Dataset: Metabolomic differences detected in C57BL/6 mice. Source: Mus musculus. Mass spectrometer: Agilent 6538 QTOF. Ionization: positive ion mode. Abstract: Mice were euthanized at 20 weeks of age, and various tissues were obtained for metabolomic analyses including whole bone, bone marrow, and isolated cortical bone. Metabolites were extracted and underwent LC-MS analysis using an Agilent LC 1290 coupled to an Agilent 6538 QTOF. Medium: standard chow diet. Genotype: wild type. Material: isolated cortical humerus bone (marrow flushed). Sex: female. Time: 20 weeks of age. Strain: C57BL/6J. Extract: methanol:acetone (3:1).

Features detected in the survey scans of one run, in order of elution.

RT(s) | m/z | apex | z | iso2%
352 | 725.518 | 1.4e3 | - | -
353 | 473.140 | 6.7e3 | - | -
353 | 900.540 | 6.1e3 | 1 | 39
353 | 180.899 | 5.8e3 | - | -
353 | 449.146 | 4.9e3 | - | -
353 | 484.272 | 4.6e3 | 1 | -
353 | 471.122 | 3.2e3 | - | -
353 | 369.265 | 2.6e3 | - | -
353 | 288.032 | 1.8e3 | - | -
353 | 616.165 | 1.5e3 | - | -
353 | 149.110 | 1.4e3 | - | -
354 | 876.539 | 4.7e3 | 1 | -
354 | 397.264 | 2.9e3 | - | -
354 | 495.123 | 1.9e3 | - | -
354 | 533.278 | 1.5e3 | - | -
356 | 236.038 | 3.5e3 | - | -
356 | 737.529 | 2.4e3 | - | -
356 | 122.903 | 2.1e3 | - | -
356 | 195.929 | 1.7e3 | - | -
357 | 451.160 | 7.9e3 | - | -
357 | 848.366 | 5.0e3 | 1 | -
357 | 972.489 | 2.6e3 | 1 | 82
357 | 862.623 | 2.4e3 | 1 | -
357 | 876.670 | 1.7e3 | - | -
358 | 506.353 | 7.4e3 | 1 | -
358 | 914.527 | 7.0e3 | 1 | 49
358 | 120.078 | 6.9e3 | - | -
358 | 868.515 | 4.6e3 | 1 | -
358 | 840.580 | 4.3e3 | 1 | 109
358 | 870.527 | 3.6e3 | - | -
358 | 860.602 | 3.4e3 | 1 | -
358 | 930.498 | 2.7e3 | 1 | -
358 | 976.531 | 2.3e3 | 1 | -
358 | 912.517 | 2.3e3 | - | -
358 | 941.546 | 2.3e3 | - | -
358 | 850.653 | 1.9e3 | - | -
358 | 864.636 | 1.8e3 | - | -
358 | 101.114 | 1.7e3 | - | -
358 | 383.161 | 1.4e3 | - | -
358 | 989.464 | 1.4e3 | - | -
360 | 848.543 | 9.4e3 | 1 | 38
360 | 835.017 | 3.6e3 | 1 | -
360 | 431.739 | 3.5e3 | - | -
360 | 432.245 | 3.3e3 | - | -
360 | 929.488 | 2.6e3 | - | -
360 | 112.046 | 2.5e3 | - | -
360 | 975.530 | 2.2e3 | - | -
360 | 971.474 | 1.9e3 | - | -
360 | 866.653 | 1.8e3 | - | -
360 | 1006.452 | 1.8e3 | - | -
360 | 1008.452 | 1.6e3 | - | -
360 | 256.261 | 1.6e3 | - | -
360 | 937.517 | 1.4e3 | - | -
360 | 1002.418 | 1.4e3 | - | -
361 | 822.626 | 8.4e3 | - | -
361 | 913.514 | 5.6e3 | - | -
361 | 890.524 | 5.5e3 | 1 | 43
361 | 948.493 | 5.4e3 | 1 | -
361 | 902.478 | 4.7e3 | - | -
361 | 811.710 | 3.9e3 | - | -
361 | 827.531 | 3.6e3 | - | -
361 | 944.458 | 3.6e3 | 1 | 69
361 | 904.477 | 3.1e3 | 1 | -
361 | 947.478 | 2.9e3 | - | -
361 | 952.523 | 2.0e3 | 1 | -
361 | 289.155 | 1.9e3 | - | -
361 | 951.516 | 1.8e3 | - | -
361 | 103.127 | 1.8e3 | - | -
361 | 908.497 | 1.8e3 | - | -
363 | 166.128 | 6.9e3 | - | -
363 | 862.498 | 6.5e3 | 1 | 67
363 | 361.163 | 3.8e3 | - | -
363 | 419.741 | 3.3e3 | - | -
363 | 906.498 | 2.6e3 | - | -
363 | 852.675 | 1.8e3 | - | -
363 | 920.456 | 1.7e3 | 1 | -
363 | 986.450 | 1.4e3 | - | -
364 | 802.531 | 5.6e3 | - | -
364 | 245.133 | 2.4e3 | - | -
364 | 923.485 | 2.4e3 | - | -
364 | 545.255 | 1.9e3 | - | -
365 | 524.265 | 1.1e4 | 2 | -
365 | 824.542 | 8.5e3 | - | -
365 | 513.799 | 4.7e3 | - | -
365 | 866.527 | 4.5e3 | - | -
365 | 1009.560 | 4.3e3 | 1 | -
365 | 898.458 | 3.2e3 | - | -
365 | 924.485 | 3.0e3 | - | -
365 | 880.527 | 2.7e3 | - | -
365 | 527.815 | 2.6e3 | - | -
365 | 113.935 | 2.1e3 | - | -
365 | 893.548 | 2.0e3 | - | -
367 | 775.628 | 8.8e3 | - | -
367 | 339.176 | 5.6e3 | - | -
367 | 867.531 | 5.5e3 | 1 | -
367 | 337.161 | 5.2e3 | - | -
367 | 504.336 | 5.0e3 | - | -
367 | 900.480 | 4.2e3 | 1 | -
367 | 114.088 | 2.9e3 | - | -
367 | 851.540 | 1.5e3 | - | -
